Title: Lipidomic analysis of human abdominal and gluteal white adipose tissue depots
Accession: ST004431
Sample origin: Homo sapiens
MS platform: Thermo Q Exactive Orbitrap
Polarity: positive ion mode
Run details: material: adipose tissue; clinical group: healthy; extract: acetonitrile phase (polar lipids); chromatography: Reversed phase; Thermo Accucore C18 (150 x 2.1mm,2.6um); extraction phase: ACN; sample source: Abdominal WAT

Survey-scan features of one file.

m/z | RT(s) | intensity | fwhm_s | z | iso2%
528.913 | 1447 | 5.0e4 | 27 | - | -
426.219 | 1450 | 5.6e4 | 45 | - | -
363.172 | 1450 | 5.5e4 | 43 | - | -
481.285 | 1453 | 5.4e4 | 160 | - | -
357.204 | 1453 | 5.3e4 | 32 | - | -
295.213 | 1453 | 5.0e4 | 19 | - | -
436.859 | 1453 | 4.9e4 | 19 | - | -
832.243 | 1455 | 5.8e4 | 35 | - | -
880.833 | 1458 | 6.7e4 | 21 | - | -
329.160 | 1458 | 4.4e4 | 24 | - | -
601.472 | 1461 | 5.8e4 | 27 | - | -
270.316 | 1461 | 5.3e4 | 29 | - | -
252.204 | 1461 | 5.1e4 | 24 | - | -
460.293 | 1466 | 5.0e4 | 93 | - | -
263.082 | 1466 | 5.0e4 | 24 | - | -
585.530 | 1466 | 4.7e4 | 56 | - | -
542.929 | 1466 | 4.5e4 | 29 | - | -
566.571 | 1469 | 4.5e4 | 24 | - | -
896.798 | 1471 | 8.4e4 | 255 | - | -
267.232 | 1471 | 6.3e4 | 101 | - | -
687.203 | 1471 | 5.9e4 | 187 | - | -
894.811 | 1471 | 5.4e4 | 93 | - | -
326.343 | 1471 | 5.0e4 | 24 | - | -
876.735 | 1471 | 4.8e4 | 37 | - | -
311.127 | 1477 | 4.9e4 | 13 | - | -
352.985 | 1477 | 4.8e4 | 27 | - | -
362.291 | 1479 | 5.1e4 | 29 | - | -
499.906 | 1482 | 1.1e5 | 639 | - | -
363.173 | 1482 | 5.3e4 | 32 | - | -
327.217 | 1482 | 4.2e4 | 16 | - | -
531.409 | 1485 | 5.8e4 | 43 | - | -
317.116 | 1487 | 8.5e4 | 906 | - | -
450.359 | 1487 | 5.5e4 | 77 | - | -
565.820 | 1487 | 5.5e4 | 48 | - | -
635.881 | 1490 | 7.3e4 | 162 | - | -
710.630 | 1490 | 4.4e4 | 35 | - | -
643.836 | 1493 | 6.6e4 | 61 | - | -
888.767 | 1493 | 6.6e4 | 261 | - | -
432.919 | 1493 | 5.5e4 | 80 | - | -
328.257 | 1493 | 5.5e4 | 82 | - | -
